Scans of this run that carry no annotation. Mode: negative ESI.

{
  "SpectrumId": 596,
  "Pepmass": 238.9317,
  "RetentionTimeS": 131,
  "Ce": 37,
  "MZ": [52.5833, 56.6157, 57.5823, 63.7920, 77.1282, 79.7839, 90.8138, 102.9570, 128.5868],
  "int": [88, 89, 81, 78, 87, 97, 84, 999, 106]
}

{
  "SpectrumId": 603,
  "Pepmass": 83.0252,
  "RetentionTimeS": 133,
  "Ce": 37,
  "MZ": [52.5432, 72.9450, 72.9485, 83.0251],
  "int": [22, 24, 29, 999]
}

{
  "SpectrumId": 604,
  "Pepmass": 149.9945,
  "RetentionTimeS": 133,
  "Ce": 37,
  "MZ": [80.0990, 104.9872, 106.0046, 135.9364, 149.9939],
  "int": [142, 116, 999, 123, 587]
}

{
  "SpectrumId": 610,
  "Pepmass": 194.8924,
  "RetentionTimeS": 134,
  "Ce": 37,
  "MZ": [126.9050, 194.8929],
  "int": [999, 30]
}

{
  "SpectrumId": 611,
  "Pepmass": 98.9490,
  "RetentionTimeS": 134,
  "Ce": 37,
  "MZ": [82.9542, 98.9491],
  "int": [45, 999]
}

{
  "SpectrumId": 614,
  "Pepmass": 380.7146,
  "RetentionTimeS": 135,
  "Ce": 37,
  "MZ": [126.9049, 380.7147],
  "int": [999, 124]
}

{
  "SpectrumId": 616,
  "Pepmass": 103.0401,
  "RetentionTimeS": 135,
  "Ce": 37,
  "MZ": [59.0136, 67.6012, 77.1551, 103.0400],
  "int": [999, 76, 77, 125]
}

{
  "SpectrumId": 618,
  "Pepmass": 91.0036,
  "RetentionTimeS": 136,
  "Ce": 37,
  "MZ": [55.0416, 70.9839, 70.9881, 82.0458],
  "int": [155, 999, 415, 189]
}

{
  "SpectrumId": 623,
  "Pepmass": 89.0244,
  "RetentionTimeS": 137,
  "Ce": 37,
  "MZ": [62.6609, 89.0244],
  "int": [100, 999]
}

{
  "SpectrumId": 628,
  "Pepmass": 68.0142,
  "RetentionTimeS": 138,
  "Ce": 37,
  "MZ": [50.0033, 68.0143],
  "int": [950, 999]
}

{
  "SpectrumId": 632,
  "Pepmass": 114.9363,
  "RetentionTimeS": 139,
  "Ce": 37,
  "MZ": [73.0406, 91.1166, 114.9364],
  "int": [95, 42, 999]
}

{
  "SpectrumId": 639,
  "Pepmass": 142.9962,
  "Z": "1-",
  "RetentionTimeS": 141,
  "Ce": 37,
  "MZ": [52.0236, 59.0563, 72.0708, 75.0088, 90.8585, 91.9094, 100.9760, 116.0255, 118.0199],
  "int": [48, 42, 73, 999, 57, 47, 47, 50, 40]
}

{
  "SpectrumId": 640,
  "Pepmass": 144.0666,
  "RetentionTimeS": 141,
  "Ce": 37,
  "MZ": [58.0296, 79.1073, 90.0098, 102.0562, 102.1294, 117.0207],
  "int": [999, 507, 490, 576, 502, 615]
}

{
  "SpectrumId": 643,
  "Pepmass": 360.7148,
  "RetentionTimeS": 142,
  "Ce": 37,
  "MZ": [119.0495, 126.9049, 360.7150],
  "int": [36, 467, 999]
}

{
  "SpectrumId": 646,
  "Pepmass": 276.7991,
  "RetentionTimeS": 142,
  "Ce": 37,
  "MZ": [71.0203, 126.9051, 276.7992],
  "int": [68, 999, 928]
}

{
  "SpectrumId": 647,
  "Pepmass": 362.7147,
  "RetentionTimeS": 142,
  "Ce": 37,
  "MZ": [126.9052, 166.9521, 213.2624, 245.9980, 278.0495, 362.7155],
  "int": [506, 37, 52, 39, 38, 999]
}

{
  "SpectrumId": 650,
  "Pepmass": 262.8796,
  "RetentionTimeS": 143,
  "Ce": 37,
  "MZ": [93.4092, 121.5448, 126.9051, 194.8920, 241.6196],
  "int": [44, 45, 999, 380, 40]
}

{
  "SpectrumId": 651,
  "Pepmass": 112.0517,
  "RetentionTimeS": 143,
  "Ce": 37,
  "MZ": [56.4142, 70.8033, 72.3327, 84.0492, 107.9343, 112.0518],
  "int": [81, 77, 208, 75, 81, 999]
}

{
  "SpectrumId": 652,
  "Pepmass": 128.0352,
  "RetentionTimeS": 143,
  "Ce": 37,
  "MZ": [61.9142, 75.6110, 79.7167, 83.7781, 84.5458, 118.1601, 122.4393, 128.0355],
  "int": [301, 250, 271, 247, 290, 262, 282, 999]
}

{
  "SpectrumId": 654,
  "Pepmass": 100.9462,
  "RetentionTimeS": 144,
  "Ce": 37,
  "MZ": [57.0345, 84.9514, 100.9461],
  "int": [6, 28, 999]
}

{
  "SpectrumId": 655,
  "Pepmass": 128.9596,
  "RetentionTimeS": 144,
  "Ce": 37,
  "MZ": [71.4538, 72.3490],
  "int": [713, 999]
}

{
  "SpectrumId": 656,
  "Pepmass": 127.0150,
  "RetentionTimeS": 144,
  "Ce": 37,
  "MZ": [126.9051],
  "int": [999]
}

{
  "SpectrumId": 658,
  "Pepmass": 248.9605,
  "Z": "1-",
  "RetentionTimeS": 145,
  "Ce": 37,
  "MZ": [112.9856],
  "int": [999]
}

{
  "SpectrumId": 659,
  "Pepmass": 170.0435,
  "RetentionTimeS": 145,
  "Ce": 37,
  "MZ": [51.1639, 72.5709, 92.8960, 102.0561, 118.3722, 154.0345],
  "int": [32, 65, 33, 999, 30, 31]
}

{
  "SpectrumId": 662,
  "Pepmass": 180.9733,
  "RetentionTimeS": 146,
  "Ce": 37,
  "MZ": [112.9857],
  "int": [999]
}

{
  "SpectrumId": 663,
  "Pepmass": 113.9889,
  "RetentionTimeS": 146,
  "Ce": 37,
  "MZ": [51.0303, 51.8157, 52.6898, 55.0506, 66.1703, 66.4235, 72.3554, 76.7096, 82.7977, 83.1616, 107.5874, 108.3933],
  "int": [503, 571, 622, 496, 499, 639, 999, 609, 516, 511, 522, 534]
}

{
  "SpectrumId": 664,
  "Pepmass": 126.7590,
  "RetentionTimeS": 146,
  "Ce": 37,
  "MZ": [126.9050],
  "int": [999]
}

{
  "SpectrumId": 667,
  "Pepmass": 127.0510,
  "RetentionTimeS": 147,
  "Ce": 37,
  "MZ": [126.9050, 127.0483],
  "int": [999, 5]
}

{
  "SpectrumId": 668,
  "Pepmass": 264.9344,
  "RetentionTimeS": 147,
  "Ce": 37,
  "MZ": [112.9857, 149.0598, 163.1050, 176.1613, 225.0336],
  "int": [999, 72, 81, 86, 88]
}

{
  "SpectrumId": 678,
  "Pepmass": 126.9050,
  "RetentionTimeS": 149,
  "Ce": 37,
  "MZ": [70.5974, 126.9050],
  "int": [10, 999]
}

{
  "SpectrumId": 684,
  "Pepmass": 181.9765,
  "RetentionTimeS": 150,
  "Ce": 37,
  "MZ": [80.0457, 112.9855, 113.9894],
  "int": [246, 281, 999]
}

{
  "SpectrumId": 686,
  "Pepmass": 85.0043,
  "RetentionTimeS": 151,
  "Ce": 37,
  "MZ": [57.9933, 85.0044],
  "int": [60, 999]
}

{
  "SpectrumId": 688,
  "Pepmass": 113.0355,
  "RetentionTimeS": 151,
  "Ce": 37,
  "MZ": [52.6517, 53.2575, 56.3879, 68.9958, 81.2134, 84.9908, 90.5384, 95.4967],
  "int": [215, 264, 216, 307, 230, 999, 218, 242]
}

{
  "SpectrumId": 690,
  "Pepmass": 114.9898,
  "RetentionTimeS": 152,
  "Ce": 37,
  "MZ": [73.0409, 75.8984],
  "int": [999, 524]
}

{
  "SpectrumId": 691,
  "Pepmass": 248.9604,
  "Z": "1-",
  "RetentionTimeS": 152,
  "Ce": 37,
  "MZ": [55.4200, 57.6017, 61.6322, 63.1122, 71.2138, 71.2178, 71.4750, 97.3804, 112.9856, 113.9888, 127.0877],
  "int": [48, 59, 57, 56, 101, 122, 56, 54, 999, 935, 55]
}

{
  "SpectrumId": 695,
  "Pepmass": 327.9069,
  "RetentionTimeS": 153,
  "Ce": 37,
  "MZ": [126.9051],
  "int": [999]
}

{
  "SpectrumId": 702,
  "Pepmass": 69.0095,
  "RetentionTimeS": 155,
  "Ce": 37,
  "MZ": [51.0067, 58.2727, 61.3446, 66.1207, 69.0094],
  "int": [46, 36, 33, 31, 999]
}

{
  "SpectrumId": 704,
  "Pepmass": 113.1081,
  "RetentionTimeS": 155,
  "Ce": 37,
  "MZ": [57.2756, 68.9956, 76.7346, 84.9907, 97.6634, 108.0535],
  "int": [173, 306, 177, 999, 197, 173]
}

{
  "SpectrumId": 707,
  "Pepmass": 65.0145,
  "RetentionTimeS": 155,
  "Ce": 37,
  "MZ": [64.0066, 65.0145],
  "int": [57, 999]
}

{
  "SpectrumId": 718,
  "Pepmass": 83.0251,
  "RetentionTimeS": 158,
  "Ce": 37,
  "MZ": [50.5887, 50.6890, 56.0153, 65.7638, 67.8631, 69.3762, 72.7587, 83.0251],
  "int": [16, 20, 16, 16, 20, 19, 24, 999]
}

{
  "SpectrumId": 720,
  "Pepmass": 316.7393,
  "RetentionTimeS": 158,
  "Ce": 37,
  "MZ": [112.9857, 180.9731, 316.7403],
  "int": [999, 54, 58]
}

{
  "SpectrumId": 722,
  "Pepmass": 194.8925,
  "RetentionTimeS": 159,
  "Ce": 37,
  "MZ": [126.9051, 194.8925],
  "int": [999, 32]
}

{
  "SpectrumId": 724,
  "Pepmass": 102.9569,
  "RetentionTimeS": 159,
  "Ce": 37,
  "MZ": [59.0137, 62.0863, 86.0570],
  "int": [999, 57, 60]
}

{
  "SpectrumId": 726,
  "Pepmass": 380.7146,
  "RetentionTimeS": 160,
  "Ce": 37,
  "MZ": [126.9050, 380.7147],
  "int": [999, 116]
}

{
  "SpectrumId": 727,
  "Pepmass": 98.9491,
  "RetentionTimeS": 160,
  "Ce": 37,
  "MZ": [82.9541, 98.9490],
  "int": [48, 999]
}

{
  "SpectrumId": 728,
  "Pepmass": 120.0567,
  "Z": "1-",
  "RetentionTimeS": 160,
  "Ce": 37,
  "MZ": [72.1891, 93.4830, 120.0568],
  "int": [70, 72, 999]
}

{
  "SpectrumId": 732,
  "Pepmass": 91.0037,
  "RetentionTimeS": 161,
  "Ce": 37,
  "MZ": [58.9150, 65.5664, 76.2605, 78.4491, 82.8880],
  "int": [851, 902, 948, 844, 999]
}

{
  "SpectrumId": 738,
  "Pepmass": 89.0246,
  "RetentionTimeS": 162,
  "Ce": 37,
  "MZ": [77.9939, 84.8708, 89.0244],
  "int": [102, 107, 999]
}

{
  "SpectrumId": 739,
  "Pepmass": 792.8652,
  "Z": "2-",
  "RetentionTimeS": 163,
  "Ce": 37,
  "MZ": [112.9856, 180.9733, 248.9602, 316.9485, 384.9367],
  "int": [999, 138, 655, 425, 164]
}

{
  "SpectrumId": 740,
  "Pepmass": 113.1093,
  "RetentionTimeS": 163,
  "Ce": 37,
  "MZ": [54.4634, 66.8856, 84.2835, 84.9909, 94.3493, 97.1326],
  "int": [472, 460, 497, 999, 538, 501]
}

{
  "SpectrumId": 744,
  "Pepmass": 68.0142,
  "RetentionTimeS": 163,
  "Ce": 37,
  "MZ": [50.0033, 65.9985, 68.0142],
  "int": [768, 45, 999]
}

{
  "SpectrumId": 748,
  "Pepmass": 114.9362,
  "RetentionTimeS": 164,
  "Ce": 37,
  "MZ": [52.9112, 73.0408, 95.8620, 114.9365],
  "int": [38, 65, 42, 999]
}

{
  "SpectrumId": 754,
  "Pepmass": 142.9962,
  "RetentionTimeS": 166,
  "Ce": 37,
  "MZ": [72.0700, 72.0735, 75.0087, 111.9413, 116.0257],
  "int": [81, 78, 999, 63, 83]
}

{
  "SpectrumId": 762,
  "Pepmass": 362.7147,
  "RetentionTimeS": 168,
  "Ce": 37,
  "MZ": [52.5345, 55.5478, 62.2607, 71.5410, 126.9050, 139.5649, 165.4723, 221.2832, 362.7151],
  "int": [33, 36, 34, 169, 741, 35, 39, 42, 999]
}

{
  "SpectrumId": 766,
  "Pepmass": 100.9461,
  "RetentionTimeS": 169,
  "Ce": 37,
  "MZ": [55.9148, 57.0344, 84.9510, 96.9980, 100.9462],
  "int": [8, 13, 22, 9, 999]
}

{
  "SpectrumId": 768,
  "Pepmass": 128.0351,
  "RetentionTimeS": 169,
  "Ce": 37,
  "MZ": [58.1279, 63.5385, 66.1861, 86.6669, 98.2174, 101.2886, 112.9282, 120.4639, 124.5433, 128.0355],
  "int": [241, 249, 277, 253, 286, 226, 296, 253, 234, 999]
}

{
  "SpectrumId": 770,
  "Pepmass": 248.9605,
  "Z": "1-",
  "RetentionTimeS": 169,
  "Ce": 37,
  "MZ": [112.9857],
  "int": [999]
}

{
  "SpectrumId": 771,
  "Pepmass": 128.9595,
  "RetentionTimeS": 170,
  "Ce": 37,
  "MZ": [57.2904, 70.4948, 75.2062],
  "int": [88, 999, 84]
}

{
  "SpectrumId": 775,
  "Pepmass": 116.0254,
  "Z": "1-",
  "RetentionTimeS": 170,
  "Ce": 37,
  "MZ": [72.5541, 86.9580, 89.0146, 116.0255],
  "int": [74, 83, 859, 999]
}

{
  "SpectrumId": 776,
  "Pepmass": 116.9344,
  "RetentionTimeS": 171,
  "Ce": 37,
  "MZ": [57.0317, 73.0294, 90.0098, 116.9345],
  "int": [82, 345, 398, 999]
}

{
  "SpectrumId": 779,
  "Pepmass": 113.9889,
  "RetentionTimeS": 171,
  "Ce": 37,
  "MZ": [51.2985, 58.9963, 64.0232, 72.3575, 74.5427, 74.8066, 81.5765, 95.4765],
  "int": [710, 863, 857, 999, 729, 799, 752, 749]
}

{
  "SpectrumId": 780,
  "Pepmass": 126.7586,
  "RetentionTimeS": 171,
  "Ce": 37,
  "MZ": [126.9051],
  "int": [999]
}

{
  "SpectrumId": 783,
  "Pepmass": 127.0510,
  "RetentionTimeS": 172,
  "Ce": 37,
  "MZ": [126.9050],
  "int": [999]
}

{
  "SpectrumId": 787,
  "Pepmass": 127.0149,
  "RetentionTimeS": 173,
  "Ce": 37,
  "MZ": [126.9051, 127.0494],
  "int": [999, 6]
}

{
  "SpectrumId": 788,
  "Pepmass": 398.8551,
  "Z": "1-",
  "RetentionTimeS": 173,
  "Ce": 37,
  "MZ": [65.8995, 71.9963, 126.9052, 194.8927, 267.9916, 318.1902, 352.0052],
  "int": [37, 43, 999, 751, 53, 42, 46]
}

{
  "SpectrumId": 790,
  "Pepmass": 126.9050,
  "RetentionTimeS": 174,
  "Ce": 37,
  "MZ": [126.9051, 127.0495],
  "int": [999, 6]
}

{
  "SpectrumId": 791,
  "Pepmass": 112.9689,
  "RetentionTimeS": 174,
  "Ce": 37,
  "MZ": [54.5634, 68.9958, 70.3705, 72.5495, 84.9907, 98.0941],
  "int": [204, 962, 234, 451, 999, 228]
}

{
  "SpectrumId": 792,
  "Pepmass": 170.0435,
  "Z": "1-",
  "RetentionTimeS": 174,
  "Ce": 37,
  "MZ": [50.4726, 51.4549, 65.2489, 102.0561, 110.2707, 121.6784, 142.1969, 170.0475],
  "int": [50, 58, 57, 999, 60, 62, 58, 97]
}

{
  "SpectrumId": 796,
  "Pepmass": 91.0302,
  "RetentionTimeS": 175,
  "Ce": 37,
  "MZ": [50.0033, 56.1445, 69.5467, 76.4353, 91.0303],
  "int": [131, 71, 77, 72, 999]
}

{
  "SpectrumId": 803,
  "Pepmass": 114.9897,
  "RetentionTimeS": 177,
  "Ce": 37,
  "MZ": [72.3606, 73.2674, 87.8784, 89.9664, 99.6742],
  "int": [999, 664, 596, 696, 618]
}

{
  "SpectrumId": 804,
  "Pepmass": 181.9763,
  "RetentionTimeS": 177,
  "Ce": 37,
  "MZ": [112.9859, 113.9891, 146.0105, 160.0584],
  "int": [507, 999, 233, 246]
}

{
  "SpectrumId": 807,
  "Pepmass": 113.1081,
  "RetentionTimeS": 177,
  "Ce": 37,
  "MZ": [52.1384, 64.7765, 71.6345, 71.6383, 84.9905, 94.8514],
  "int": [370, 394, 999, 758, 745, 402]
}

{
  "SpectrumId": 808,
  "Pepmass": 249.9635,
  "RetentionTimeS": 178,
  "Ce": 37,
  "MZ": [108.8549, 112.9856, 113.9890, 117.1223, 118.0322, 140.0450, 188.2286, 218.0581],
  "int": [55, 999, 952, 47, 44, 45, 47, 51]
}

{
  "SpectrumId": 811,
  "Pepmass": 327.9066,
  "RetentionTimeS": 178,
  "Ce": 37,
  "MZ": [126.9050],
  "int": [999]
}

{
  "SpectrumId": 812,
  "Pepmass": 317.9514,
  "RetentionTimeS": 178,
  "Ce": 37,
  "MZ": [58.8170, 64.1603, 66.5508, 68.9902, 69.6660, 71.3227, 71.4188, 112.9854, 113.9888, 130.3004, 223.3643],
  "int": [38, 36, 39, 34, 41, 43, 39, 999, 661, 42, 50]
}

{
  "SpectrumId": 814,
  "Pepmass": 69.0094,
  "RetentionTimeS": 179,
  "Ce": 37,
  "MZ": [53.7091, 69.0095],
  "int": [48, 999]
}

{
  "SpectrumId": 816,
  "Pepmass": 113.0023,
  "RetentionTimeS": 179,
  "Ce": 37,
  "MZ": [68.9956, 84.9910],
  "int": [456, 999]
}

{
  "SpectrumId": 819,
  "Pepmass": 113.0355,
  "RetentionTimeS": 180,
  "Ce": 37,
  "MZ": [55.0452, 56.8650, 61.4450, 74.7850, 84.9908],
  "int": [600, 564, 657, 549, 999]
}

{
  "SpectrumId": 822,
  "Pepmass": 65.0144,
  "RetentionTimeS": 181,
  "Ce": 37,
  "MZ": [64.0066, 65.0145],
  "int": [45, 999]
}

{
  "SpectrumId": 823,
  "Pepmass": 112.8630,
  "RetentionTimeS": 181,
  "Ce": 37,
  "MZ": [68.9957, 84.9906, 87.8701, 93.0124, 95.0811],
  "int": [477, 999, 258, 223, 220]
}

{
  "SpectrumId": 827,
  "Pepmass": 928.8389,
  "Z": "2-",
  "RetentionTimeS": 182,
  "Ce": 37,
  "MZ": [112.9856, 180.9731, 248.9605, 316.9479, 384.9351, 452.9220, 520.9091, 671.1550, 953.9070, 1047.4498, 1439.4127, 1474.3256],
  "int": [999, 164, 737, 564, 357, 146, 57, 48, 34, 37, 35, 38]
}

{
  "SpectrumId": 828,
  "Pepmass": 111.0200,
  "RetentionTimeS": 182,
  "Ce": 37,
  "MZ": [62.2584, 68.0771, 68.1811, 78.2996, 80.2407, 107.5474, 109.0642, 111.0199],
  "int": [367, 390, 404, 466, 401, 364, 413, 999]
}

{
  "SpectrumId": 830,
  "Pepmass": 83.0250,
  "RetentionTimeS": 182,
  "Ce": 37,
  "MZ": [61.0687, 64.3161, 67.2760, 72.3443, 74.9507, 76.1715, 83.0251],
  "int": [22, 20, 22, 32, 23, 25, 999]
}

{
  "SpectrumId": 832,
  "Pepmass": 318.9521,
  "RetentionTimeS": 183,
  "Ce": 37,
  "MZ": [67.9228, 112.9858, 114.9902, 126.9051, 144.1243, 178.1380, 222.7687, 222.8055],
  "int": [132, 999, 514, 206, 124, 125, 124, 140]
}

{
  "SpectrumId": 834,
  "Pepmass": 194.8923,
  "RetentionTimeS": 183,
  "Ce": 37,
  "MZ": [126.9051, 194.8925],
  "int": [999, 41]
}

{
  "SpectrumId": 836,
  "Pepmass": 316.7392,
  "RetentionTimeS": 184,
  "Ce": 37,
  "MZ": [112.9856, 180.9730, 316.7395],
  "int": [999, 46, 45]
}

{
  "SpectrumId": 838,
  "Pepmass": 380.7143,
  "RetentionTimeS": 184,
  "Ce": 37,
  "MZ": [126.9050, 380.7144],
  "int": [999, 120]
}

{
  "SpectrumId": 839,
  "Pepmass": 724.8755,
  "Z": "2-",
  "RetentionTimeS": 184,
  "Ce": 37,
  "MZ": [112.9855, 180.9731, 248.9604, 316.9482, 384.9356],
  "int": [999, 152, 540, 399, 105]
}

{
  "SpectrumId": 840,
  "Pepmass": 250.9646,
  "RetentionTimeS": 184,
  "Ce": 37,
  "MZ": [100.9459, 112.9860, 114.9898, 244.2955],
  "int": [287, 937, 999, 161]
}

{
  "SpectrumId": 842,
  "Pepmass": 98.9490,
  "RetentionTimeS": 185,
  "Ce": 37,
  "MZ": [82.9542, 98.9491],
  "int": [45, 999]
}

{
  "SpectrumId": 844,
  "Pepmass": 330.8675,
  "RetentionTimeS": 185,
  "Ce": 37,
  "MZ": [50.5822, 52.4010, 54.7877, 67.2634, 72.5459, 100.1710, 113.2723, 126.9051, 168.1774, 194.8928],
  "int": [61, 70, 57, 79, 66, 69, 57, 999, 64, 340]
}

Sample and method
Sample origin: Mus musculus
Instrument: Thermo Q Exactive Plus Orbitrap
Preparation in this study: Hepatocytes extracted on dry ice with 80:20 methanol:water, dried, reconstituted in acetonitrile:methanol:water; mixed mode HILICpak VT50 2D column, Q Exactive Plus, negative ESI, full MS 65-975 m/z.
Sample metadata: time: 60 min after glutamine; treatment: 5 mM glutamine resupply after glutamine-free medium; material: primary hepatocytes; genotype: GLS2 knockout; chromatography: Other; HILICpak VT50 2D column (150 mm x 2.0 mm, 5 µm particle size, Shodex, Japan)
Study: GLS2KO vs WT mouse hepatocytes
